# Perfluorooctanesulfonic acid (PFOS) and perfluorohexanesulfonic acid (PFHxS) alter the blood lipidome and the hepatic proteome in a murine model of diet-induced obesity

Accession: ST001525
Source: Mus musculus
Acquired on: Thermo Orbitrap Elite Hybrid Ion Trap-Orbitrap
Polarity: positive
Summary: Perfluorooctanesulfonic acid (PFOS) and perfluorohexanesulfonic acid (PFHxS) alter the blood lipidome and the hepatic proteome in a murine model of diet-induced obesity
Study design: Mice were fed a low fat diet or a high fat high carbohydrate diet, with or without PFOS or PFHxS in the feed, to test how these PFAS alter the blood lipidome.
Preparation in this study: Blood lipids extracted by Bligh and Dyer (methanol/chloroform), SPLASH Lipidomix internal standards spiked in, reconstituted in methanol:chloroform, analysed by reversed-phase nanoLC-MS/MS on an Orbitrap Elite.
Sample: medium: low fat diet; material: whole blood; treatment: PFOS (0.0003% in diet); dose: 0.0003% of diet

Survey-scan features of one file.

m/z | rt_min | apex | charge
516.289 | 26.83 | 8.1e2 | 3
760.461 | 26.86 | 1.4e3 | 2
517.941 | 26.86 | 9.1e2 | 3
754.426 | 26.86 | 8.4e2 | 2
514.637 | 26.86 | 7.5e2 | -
743.434 | 26.88 | 3.0e3 | 2
495.959 | 26.88 | 2.2e3 | -
454.867 | 26.88 | 9.7e2 | -
751.948 | 26.91 | 2.3e3 | 1
644.862 | 26.94 | 9.2e2 | -
590.867 | 26.97 | 1.7e3 | 2
516.310 | 26.99 | 1.3e3 | 3
601.858 | 26.99 | 1.0e3 | -
599.380 | 26.99 | 8.4e2 | -
356.073 | 27.02 | 2.0e3 | -
582.353 | 27.02 | 1.7e3 | 2
765.448 | 27.02 | 1.3e3 | 2
676.348 | 27.02 | 8.9e2 | -
510.635 | 27.05 | 1.6e3 | 3
773.961 | 27.08 | 1.0e3 | 2
672.409 | 27.17 | 9.3e2 | -
430.888 | 27.23 | 1.3e4 | -
432.885 | 27.23 | 1.0e4 | -
428.891 | 27.23 | 7.1e3 | -
434.882 | 27.23 | 4.0e3 | -
452.870 | 27.23 | 3.8e3 | -
454.867 | 27.23 | 2.8e3 | -
621.393 | 27.23 | 1.2e3 | -
604.367 | 27.23 | 1.1e3 | 2
525.310 | 27.23 | 9.1e2 | 3
612.880 | 27.23 | 8.3e2 | -
787.461 | 27.23 | 7.6e2 | -
414.061 | 27.31 | 1.0e3 | -
626.380 | 27.46 | 1.2e3 | -
634.893 | 27.48 | 8.8e2 | -
355.126 | 27.50 | 3.8e3 | 1
523.278 | 27.59 | 1.0e3 | -
369.122 | 27.59 | 9.2e2 | -
606.828 | 27.64 | 1.1e3 | 2
686.199 | 27.68 | 6.8e3 | 1
759.222 | 27.68 | 3.2e3 | 1
742.196 | 27.68 | 1.9e3 | 1
653.143 | 27.68 | 1.4e3 | -
670.174 | 27.68 | 1.1e3 | -
690.158 | 27.68 | 9.8e2 | -
436.880 | 27.75 | 7.7e2 | -
430.888 | 27.77 | 8.4e3 | 1
428.891 | 27.77 | 4.9e3 | -
434.882 | 27.77 | 3.0e3 | -
452.870 | 27.77 | 2.7e3 | -
454.868 | 27.77 | 2.2e3 | -
450.873 | 27.77 | 1.4e3 | -
415.052 | 27.81 | 1.7e3 | 1
432.091 | 27.84 | 5.3e3 | 1
695.256 | 27.84 | 7.7e2 | -
389.251 | 27.97 | 3.9e3 | 1
385.147 | 28.16 | 1.3e3 | -
403.150 | 28.20 | 1.4e3 | -
463.131 | 28.25 | 1.5e3 | -
449.121 | 28.25 | 9.2e2 | -
492.052 | 28.31 | 7.5e2 | -
387.199 | 28.45 | 1.7e3 | -
489.071 | 28.45 | 1.1e3 | -
410.178 | 28.45 | 8.8e2 | -
430.888 | 28.49 | 1.0e4 | -
432.885 | 28.49 | 8.8e3 | 1
428.891 | 28.49 | 4.4e3 | 1
387.235 | 28.49 | 1.0e3 | -
872.818 | 28.49 | 7.5e2 | -
485.113 | 28.51 | 1.4e4 | 1
559.131 | 28.51 | 5.4e3 | 1
561.110 | 28.51 | 2.3e3 | -
554.176 | 28.51 | 2.2e3 | -
452.870 | 28.64 | 3.6e3 | -
454.867 | 28.64 | 2.7e3 | -
356.073 | 28.64 | 1.9e3 | -
450.873 | 28.64 | 1.8e3 | -
523.114 | 28.69 | 1.7e3 | -
570.340 | 28.78 | 7.6e2 | -
431.092 | 28.88 | 1.3e3 | -
383.168 | 28.95 | 8.4e2 | -
431.225 | 28.97 | 1.3e3 | -
650.182 | 28.97 | 9.3e2 | -
452.870 | 29.02 | 3.3e3 | -
430.888 | 29.20 | 8.1e3 | 1
452.870 | 29.20 | 2.9e3 | -
559.131 | 29.20 | 1.4e3 | -
456.864 | 29.20 | 1.1e3 | -
436.879 | 29.20 | 8.5e2 | -
428.891 | 29.23 | 4.4e3 | -
434.882 | 29.23 | 3.2e3 | -
433.160 | 29.26 | 1.7e3 | -
455.143 | 29.26 | 8.1e2 | -
475.251 | 29.38 | 1.2e3 | -
584.275 | 29.43 | 3.9e3 | 1
606.257 | 29.46 | 1.9e3 | 1
418.280 | 29.50 | 7.7e2 | -
493.030 | 29.60 | 1.1e3 | -
564.140 | 29.65 | 3.7e3 | 1
759.222 | 29.65 | 2.4e3 | -
